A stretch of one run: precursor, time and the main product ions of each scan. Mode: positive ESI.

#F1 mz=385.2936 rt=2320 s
123.1160/23; 147.1209/45; 173.1342/25;
175.1625/25; 177.1577/58; 189.1718/23;
227.1411/22; 229.1955/20; 241.1972/20;
260.0592/25; 275.2529/24; 311.2782/24;
321.1336/25; 331.1847/23; 365.3204/20;
383.2762/45; 383.3361/42; 385.2905/100

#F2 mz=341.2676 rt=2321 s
117.0588/21; 142.9448/25; 173.1028/21;
208.9352/10; 305.8760/13; 339.2191/19;
339.2547/12; 339.3363/7; 341.2652/100

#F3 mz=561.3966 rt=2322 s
135.1099/20; 180.0379/25; 208.0879/23;
214.1259/22; 217.1509/19; 230.1624/24;
278.1267/22; 296.1197/20; 308.1294/25;
337.1708/24; 393.2460/21; 406.2508/28;
444.2063/22; 476.2933/24; 548.4116/30;
559.3848/33; 559.4570/20; 561.3908/100

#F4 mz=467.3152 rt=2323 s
212.0998/16; 213.0623/19; 228.8461/18;
242.1767/17; 265.9618/21; 291.2980/16;
310.1714/20; 314.3316/16; 329.2222/20;
379.1451/17; 403.1747/16; 449.3028/25;
464.2961/42; 464.3139/23; 465.2568/31;
465.2918/48; 465.4376/16; 467.3142/100

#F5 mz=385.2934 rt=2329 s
107.0814/38; 158.1040/48; 173.1226/49;
174.1192/60; 214.1725/45; 215.1864/39;
218.1895/46; 221.0626/48; 233.1921/41;
279.2252/39; 297.2283/42; 308.8842/56;
353.2780/44; 362.1836/39; 383.1742/42;
383.2595/80; 383.3390/59; 385.2933/100

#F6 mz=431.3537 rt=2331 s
119.0789/43; 138.0612/36; 158.9672/41;
165.0851/39; 167.0607/41; 177.0842/77;
204.8452/40; 226.9455/68; 231.1078/43;
235.1456/38; 255.2110/39; 314.2789/38;
318.3387/43; 385.1899/41; 404.3696/42;
429.3213/100; 429.3672/61; 431.3586/37

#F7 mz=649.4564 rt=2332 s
100.0804/11; 175.0386/11; 262.2614/11;
273.1617/13; 313.2116/11; 319.2368/11;
321.9854/12; 362.1654/12; 411.3716/11;
449.2159/11; 509.4508/13; 514.4755/12;
562.4441/14; 646.4680/21; 647.3723/18;
647.4320/19; 647.4708/18; 649.4539/100

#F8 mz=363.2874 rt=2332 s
90.9817/48; 147.0821/45; 151.1418/28;
158.9682/100; 199.1171/25; 207.1424/38;
211.1192/43; 226.9969/41; 292.1302/22;
297.2365/27; 298.2453/25; 327.2697/52;
359.0004/19; 360.3271/50; 360.3400/42;
361.1700/40; 361.2392/42; 361.2685/78

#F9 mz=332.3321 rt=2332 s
129.9800/17; 151.0855/22; 157.9840/21;
160.9696/23; 229.9393/29; 230.9082/19;
231.0140/16; 238.2413/24; 240.2775/24;
254.8711/19; 290.1589/20; 291.8651/23;
293.2766/18; 307.0800/18; 312.2622/16;
330.2413/17; 330.3019/17; 332.3308/100

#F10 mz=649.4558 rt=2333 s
135.1191/10; 167.1351/11; 167.9793/11;
210.9198/10; 220.1174/11; 349.1489/11;
392.3630/10; 392.4075/14; 410.3610/14;
419.4048/12; 548.8945/11; 578.3087/10;
629.6089/13; 633.5267/10; 647.3706/15;
647.4323/19; 647.5010/14; 649.4473/100

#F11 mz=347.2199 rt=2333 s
154.0326/24; 165.0517/27; 212.9838/15;
217.1362/24; 243.1895/23; 250.2479/18;
258.1799/20; 275.0775/15; 288.2584/15;
292.1606/23; 314.2292/33; 328.1910/18;
329.2082/31; 330.2078/16; 331.9879/15;
345.1883/17; 345.2345/21; 347.2160/100

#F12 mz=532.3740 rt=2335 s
105.1071/18; 164.1463/19; 177.9844/19;
202.7844/17; 323.7078/17; 348.2768/18;
362.4071/17; 365.1719/18; 473.3012/28;
501.2749/22; 503.3828/23; 505.6606/16;
516.4127/16; 529.3884/37; 530.2498/18;
530.3088/27; 530.3634/40; 532.3744/100

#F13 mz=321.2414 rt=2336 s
46.0454/29; 82.0318/32; 95.0820/26;
118.1175/19; 150.0829/26; 175.1310/20;
193.1581/30; 199.1651/24; 252.1551/32;
273.0865/21; 288.1880/31; 288.2218/23;
306.2352/24; 319.1553/19; 319.1786/24;
319.2263/61; 319.3417/21; 321.2433/100

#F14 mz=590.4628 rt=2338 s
108.0777/20; 144.0810/21; 180.0963/33;
216.1562/21; 218.1535/23; 235.8202/22;
286.2134/21; 301.1493/50; 373.3296/20;
455.3342/32; 510.2769/20; 574.4239/29;
574.4785/21; 575.4345/28; 576.4403/33;
587.5491/26; 588.3682/24; 590.4615/100

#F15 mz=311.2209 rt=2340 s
97.9810/16; 122.1448/12; 139.1103/12;
143.1087/14; 144.0857/8; 151.1296/16;
174.0956/9; 239.0432/8; 259.2032/11;
264.2669/12; 282.2006/8; 289.7461/13;
292.2608/23; 293.2682/11; 309.1313/34;
309.1980/28; 309.2463/7; 311.2183/100

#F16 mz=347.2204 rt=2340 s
137.0910/47; 139.1545/51; 158.9754/35;
202.1192/43; 217.0896/42; 219.1629/49;
225.0927/36; 247.1282/40; 271.0953/36;
273.1520/37; 292.7050/51; 305.8689/70;
323.8043/36; 329.1993/72; 332.2202/35;
345.1407/42; 345.2023/46; 345.2457/100

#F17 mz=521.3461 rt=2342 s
125.0007/21; 127.0364/20; 137.0629/27;
157.1008/27; 167.0712/21; 177.0863/19;
198.9735/21; 203.9301/20; 220.1592/19;
389.3368/30; 455.3330/60; 459.3499/19;
476.2912/26; 508.2892/20; 518.3262/25;
519.2808/21; 519.3255/45; 521.3407/100

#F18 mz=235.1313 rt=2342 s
115.9193/24; 147.0824/51; 173.0820/25;
206.1738/25; 212.0015/37; 212.8944/35;
212.9292/32; 216.1299/25; 217.1484/21;
220.8590/5; 223.1313/44; 233.1409/39;
235.1295/100

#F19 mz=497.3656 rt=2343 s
109.0950/17; 150.0926/17; 151.0955/17;
167.0713/16; 179.0763/18; 180.1156/17;
226.9540/34; 232.0732/15; 236.1469/18;
243.1186/16; 251.2055/18; 431.3536/100;
432.3504/19; 454.3642/19; 494.2692/17;
494.3982/16; 495.3209/20; 495.3310/43

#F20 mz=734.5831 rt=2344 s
252.2781/30; 257.8354/30; 264.2666/38;
282.2824/69; 536.5090/31; 554.5192/32;
555.5225/40; 570.5367/48; 572.5252/100;
573.5370/65; 574.5236/36; 591.5991/43;
592.5522/31; 663.5040/31; 664.9686/40;
731.5016/40; 731.6558/30; 732.5020/43

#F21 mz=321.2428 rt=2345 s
111.0854/29; 213.9141/16; 217.1397/22;
231.1233/23; 233.1531/9; 236.1289/22;
292.1750/21; 319.1884/21; 319.2217/36;
319.2659/21; 321.2418/100

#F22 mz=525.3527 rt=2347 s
92.9037/28; 161.1390/28; 224.1037/26;
231.1384/27; 233.0407/30; 265.1699/28;
284.1685/27; 302.2080/32; 376.6682/28;
423.2261/29; 455.3287/27; 458.3235/29;
482.3761/27; 522.5884/85; 522.6372/31;
523.3273/37; 523.3781/40; 525.3477/100

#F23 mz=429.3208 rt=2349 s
109.1011/13; 165.0493/15; 165.0918/23;
190.0998/12; 190.1656/11; 202.1222/10;
205.1469/11; 209.0787/14; 230.1142/13;
319.1373/12; 369.2639/12; 375.7033/15;
379.3234/11; 412.3519/13; 427.0587/12;
427.2571/22; 427.3066/17; 429.3187/100

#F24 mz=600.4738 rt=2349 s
79.9293/63; 133.0860/72; 215.0027/58;
217.0396/57; 219.1127/58; 293.2494/69;
429.2764/61; 429.3258/63; 469.3410/64;
491.3475/67; 526.3463/73; 570.4764/54;
582.4114/60; 583.4346/81; 587.4387/63;
597.4576/81; 598.3126/57; 600.4686/100

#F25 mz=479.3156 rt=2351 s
109.1097/19; 117.0719/17; 142.9450/16;
148.0729/17; 156.0758/15; 177.0918/15;
202.1255/15; 214.0189/15; 220.1653/16;
273.1756/17; 308.2982/16; 310.0848/19;
377.2476/16; 476.3200/16; 476.3475/15;
477.2481/18; 477.3254/100; 479.3187/79

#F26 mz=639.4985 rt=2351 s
215.1374/39; 235.1614/44; 252.2691/36;
283.2779/41; 310.0603/39; 338.1694/38;
339.2929/36; 449.3015/41; 496.4471/39;
501.2669/39; 592.4177/36; 607.3682/36;
636.4129/67; 636.4653/72; 637.2796/61;
637.4779/49; 637.5360/41; 639.5013/100

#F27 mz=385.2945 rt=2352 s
109.0993/11; 121.0991/14; 137.1332/14;
175.1075/11; 235.2284/12; 273.0309/12;
284.7019/11; 314.9285/15; 317.2011/12;
340.1320/11; 347.2132/12; 370.1594/14;
371.7641/16; 383.1835/18; 383.2811/12;
383.3177/17; 383.3572/13; 385.2910/100

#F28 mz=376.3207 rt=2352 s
116.0607/21; 123.0477/21; 141.0824/18;
149.0423/22; 153.1263/19; 162.1301/15;
163.0860/28; 237.1598/17; 239.0345/15;
239.1913/16; 310.2388/15; 333.2763/18;
338.2497/20; 344.1890/16; 347.2495/18;
359.2500/18; 374.3072/16; 376.3192/100

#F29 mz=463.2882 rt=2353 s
98.0991/32; 111.0412/26; 122.1008/29;
142.0284/27; 193.1082/26; 228.1038/28;
294.3140/75; 312.3286/68; 320.2076/29;
340.1973/30; 393.3065/26; 425.2937/30;
427.2602/29; 443.3395/26; 460.2745/32;
460.3529/28; 461.2426/46; 463.2854/100

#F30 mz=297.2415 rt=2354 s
117.0695/18; 158.9578/12; 158.9829/15;
161.1160/16; 212.9957/14; 226.1171/14;
253.1694/15; 259.7641/10; 281.0560/8;
285.7759/8; 295.2209/11; 297.2399/100

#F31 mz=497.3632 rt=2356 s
161.0654/61; 179.0695/47; 187.0443/52;
229.1590/55; 249.1608/55; 261.1373/53;
375.1869/48; 393.3575/53; 397.2753/62;
429.3247/52; 431.3509/100; 432.3375/82;
432.3650/65; 453.3369/80; 481.3242/64;
484.3071/67; 494.2958/47; 495.3154/45

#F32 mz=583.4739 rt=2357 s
150.1000/56; 167.0840/60; 208.1169/63;
217.2187/64; 236.0584/48; 298.1461/54;
298.3180/62; 311.2960/79; 366.2025/48;
399.2125/60; 451.2629/57; 491.9741/51;
502.3017/55; 566.3793/52; 574.5022/60;
580.3650/64; 580.4592/62; 583.4702/100

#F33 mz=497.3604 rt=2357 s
153.1384/20; 165.0580/19; 175.0731/18;
179.0711/19; 216.1386/17; 221.1072/17;
242.1555/17; 268.0529/20; 327.1982/18;
431.3522/52; 432.3498/25; 442.3399/17;
453.3054/17; 454.3322/24; 495.3075/23;
495.3379/63; 495.5902/22; 497.3583/100

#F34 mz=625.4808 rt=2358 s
217.1552/44; 237.2117/50; 251.1333/40;
251.2278/39; 267.1715/40; 311.2863/60;
331.2175/43; 353.2039/39; 360.2417/40;
458.7791/44; 463.4546/42; 610.4238/53;
611.4454/55; 617.3324/43; 621.4834/40;
622.3748/43; 623.4432/97; 625.4813/100

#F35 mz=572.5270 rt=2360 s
104.1106/30; 148.0314/29; 179.1507/31;
204.0520/28; 263.1335/29; 438.1299/29;
472.3486/36; 499.2644/38; 501.2974/77;
502.2981/100; 503.2889/41; 540.3337/28;
556.3600/30; 569.2822/76; 569.3840/41;
569.3909/48; 570.2844/60; 570.3535/31

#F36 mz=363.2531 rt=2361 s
150.1341/19; 161.1288/14; 226.9605/14;
258.2507/21; 260.0400/15; 263.1015/11;
300.8922/15; 305.6744/19; 317.9099/16;
328.2277/17; 335.1954/15; 347.3388/17;
360.3585/17; 360.4189/13; 361.1423/11;
361.2049/13; 361.2536/33; 363.2499/100

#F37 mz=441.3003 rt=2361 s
95.0876/17; 105.0766/17; 149.1302/27;
159.1109/29; 164.1525/18; 177.1641/17;
189.1636/20; 201.1229/18; 243.0660/18;
286.7350/20; 299.0326/23; 357.2341/27;
379.3277/17; 384.3361/19; 423.3195/25;
427.2935/18; 439.3206/38; 441.2961/100

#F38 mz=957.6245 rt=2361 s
268.9651/18; 299.2148/18; 304.2958/20;
499.1652/20; 499.3245/50; 500.3307/31;
500.3445/31; 501.2991/100; 502.3008/56;
503.3072/22; 507.2360/21; 520.3062/18;
756.5289/21; 924.6459/21; 953.7736/20;
955.1373/18; 955.6630/23; 957.6293/67

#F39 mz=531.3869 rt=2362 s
125.1564/19; 147.0101/18; 192.1151/18;
215.1022/17; 218.1194/16; 328.0262/19;
340.2493/21; 445.3312/17; 463.3262/16;
485.3854/16; 487.2666/19; 514.4540/17;
518.3173/18; 527.8173/18; 528.3995/20;
529.3613/48; 529.3920/28; 531.3923/100

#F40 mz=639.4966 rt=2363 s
149.0616/23; 219.1838/22; 240.0992/22;
297.2063/24; 368.1459/27; 377.8771/30;
431.2653/25; 437.3942/25; 501.2877/56;
529.6736/23; 624.4125/23; 635.4216/40;
636.3904/26; 636.4697/35; 637.1571/23;
637.2654/28; 637.4115/30; 639.5008/100

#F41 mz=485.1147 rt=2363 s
132.0880/6; 141.0210/6; 176.9984/7;
218.1547/9; 223.0691/8; 227.0484/8;
229.0182/10; 301.0589/7; 322.2753/9;
335.2078/6; 373.2263/6; 445.2713/9;
482.2989/6; 482.3647/8; 483.2563/6;
483.3233/10; 483.3730/11; 485.1138/100

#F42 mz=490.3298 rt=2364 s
89.0689/13; 120.9656/12; 169.1183/13;
171.1204/15; 190.1277/15; 217.1192/14;
348.1697/13; 421.1715/13; 436.2183/16;
445.2664/26; 487.1142/100; 487.2754/23;
487.3185/23; 487.3679/16; 487.9605/13;
488.1137/21; 488.3188/46; 490.3293/46

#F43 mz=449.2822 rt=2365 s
143.8854/14; 187.0372/15; 188.1098/28;
202.1242/17; 214.1234/18; 216.1392/23;
345.1557/13; 361.1935/21; 385.2277/12;
387.2246/15; 401.2174/28; 402.2129/16;
403.2501/19; 416.2493/14; 431.2702/65;
432.2706/30; 447.2977/13; 449.2812/100

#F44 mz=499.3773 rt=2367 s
113.1105/26; 167.0654/26; 179.0682/26;
209.1105/26; 218.1093/28; 226.9612/29;
236.1408/29; 271.1478/26; 296.2127/27;
371.2461/28; 395.2335/27; 431.3524/87;
482.2936/62; 482.3799/30; 496.3202/39;
497.2667/34; 497.3327/100; 497.8080/26

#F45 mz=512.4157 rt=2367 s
125.0059/53; 133.0952/47; 177.1083/57;
194.0683/43; 257.1844/45; 266.0868/39;
300.1372/45; 311.1742/53; 321.2333/40;
341.3134/43; 369.2451/43; 379.3198/39;
389.3261/43; 444.3520/43; 479.3321/39;
495.3842/98; 496.3881/100; 512.4194/71

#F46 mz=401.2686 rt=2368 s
106.9661/50; 118.1087/34; 187.0977/36;
188.1051/93; 213.1145/42; 225.1075/33;
228.1400/63; 257.2191/37; 281.1191/36;
320.1504/36; 339.2598/39; 346.1829/38;
347.0233/33; 359.1736/36; 386.1893/39;
387.2006/39; 399.2289/48; 399.3093/100

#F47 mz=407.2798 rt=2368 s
107.0875/17; 146.0998/12; 174.0876/13;
184.0764/13; 186.0802/13; 189.1031/12;
217.1978/13; 265.2664/14; 307.2612/14;
330.1537/15; 355.2726/12; 387.1668/14;
404.2454/15; 405.2400/20; 405.2915/18;
405.3855/27; 405.4376/15; 407.2767/100

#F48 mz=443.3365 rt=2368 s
111.0453/12; 136.1148/11; 137.1360/15;
146.1335/13; 151.0740/17; 165.1233/11;
229.1891/12; 233.1555/11; 233.1920/11;
324.9464/13; 377.2655/100; 378.2735/19;
401.2366/13; 440.2961/20; 440.7472/11;
441.2600/17; 441.3041/47; 443.3367/67

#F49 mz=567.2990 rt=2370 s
137.1164/11; 159.1206/10; 194.1206/9;
202.1163/9; 215.0199/10; 241.1071/9;
277.1789/11; 282.2169/9; 324.1509/11;
429.3625/10; 429.7952/11; 430.9213/9;
553.1324/9; 553.4458/9; 564.4351/26;
565.3707/33; 565.4486/18; 567.2952/100

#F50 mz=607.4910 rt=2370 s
202.1219/23; 299.0834/25; 309.2859/24;
316.2273/21; 349.2267/25; 351.2511/21;
401.2801/21; 420.7985/28; 463.2606/25;
547.2374/26; 563.4355/27; 590.4667/26;
604.4178/23; 605.2123/25; 605.3053/24;
605.4241/100; 605.4844/34; 607.4890/76

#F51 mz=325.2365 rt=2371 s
107.0833/10; 122.1050/15; 161.1259/13;
178.1193/13; 186.8919/10; 198.1948/7;
236.1648/9; 236.2137/12; 243.0282/12;
266.2452/8; 267.1577/15; 282.1567/9;
282.2235/12; 305.2670/12; 323.1448/12;
323.1932/8; 323.2001/9; 325.2340/100

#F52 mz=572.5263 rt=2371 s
117.0908/47; 173.1338/51; 186.1288/63;
203.0105/46; 215.1453/47; 319.2044/57;
370.0471/52; 420.7250/63; 442.3304/58;
458.7819/48; 502.2047/46; 502.2938/59;
555.4215/49; 569.3010/54; 570.3073/61;
570.3618/100; 570.5967/47; 572.5341/54

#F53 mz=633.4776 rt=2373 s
119.0831/26; 151.1074/30; 205.1239/30;
235.1240/27; 266.3004/29; 301.1917/35;
323.1958/28; 325.2323/28; 326.2953/27;
337.2290/74; 447.3463/26; 518.3203/34;
613.4254/28; 630.5537/38; 631.4029/57;
631.4216/73; 631.4899/74; 633.4683/100

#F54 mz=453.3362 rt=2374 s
133.0996/15; 144.0831/12; 173.1862/16;
187.0342/39; 187.0633/13; 187.1531/12;
188.0359/14; 189.1004/13; 202.1199/18;
231.1801/12; 319.6560/12; 320.2784/13;
397.2991/13; 440.2797/22; 451.2279/11;
451.2715/18; 451.3442/12; 453.3297/100

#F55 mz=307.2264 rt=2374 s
104.9827/9; 107.0505/12; 112.1186/12;
135.1168/10; 139.0769/12; 142.0781/9;
151.1075/11; 155.1006/13; 212.2590/10;
214.2509/11; 231.1620/11; 240.0955/10;
277.2200/12; 289.1904/9; 305.1549/19;
305.2469/17; 305.2990/15; 307.2244/100

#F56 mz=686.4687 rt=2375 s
112.8525/30; 164.0085/49; 219.0979/33;
312.3463/32; 319.2331/31; 331.2147/42;
331.2926/30; 332.2296/36; 394.1899/33;
461.2301/28; 625.4050/34; 651.3982/32;
683.4176/37; 683.4667/46; 683.5060/38;
684.4333/40; 684.4827/45; 686.4626/100

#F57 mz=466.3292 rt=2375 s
161.1157/22; 174.0873/20; 204.0970/24;
224.0671/26; 270.1755/21; 281.1087/21;
294.3124/28; 312.3401/21; 315.1495/22;
344.1913/20; 401.2679/31; 425.2903/26;
451.3492/50; 463.3123/38; 464.2982/24;
464.3102/33; 464.4036/21; 466.3294/100

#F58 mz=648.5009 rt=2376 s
158.9700/45; 192.0647/43; 230.1319/43;
234.2282/42; 336.1558/43; 336.2472/43;
350.2491/43; 372.1844/46; 456.2595/46;
509.4575/86; 628.5994/56; 630.4938/55;
631.4940/66; 645.4019/53; 645.4573/67;
645.4961/64; 646.5013/50; 648.4944/100

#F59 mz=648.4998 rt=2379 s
109.1051/39; 203.1806/37; 209.1446/41;
216.1644/34; 264.2568/37; 313.1691/41;
336.1549/39; 339.0572/44; 426.3600/36;
507.3646/56; 509.4449/42; 510.4477/57;
605.3835/39; 615.4694/48; 628.5946/49;
632.4893/69; 646.4982/43; 648.4909/100

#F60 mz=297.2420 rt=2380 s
160.1302/19; 177.9996/21; 179.1395/34;
199.1502/3; 210.8616/18; 235.1236/21;
248.0065/27; 251.7438/16; 279.1184/19;
295.1407/24; 295.1859/14; 295.2234/25;
295.3020/29; 297.2393/100

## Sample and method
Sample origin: Mus musculus
MS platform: maXis
Study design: Mass spectrometry of mouse samples from a maternal immune stimulation model of autism. Samples cover feces, intestine, cecum, brain and serum, plus plant feed and control runs.
Material: feces
Title: Autism MIA mouse model 20140808
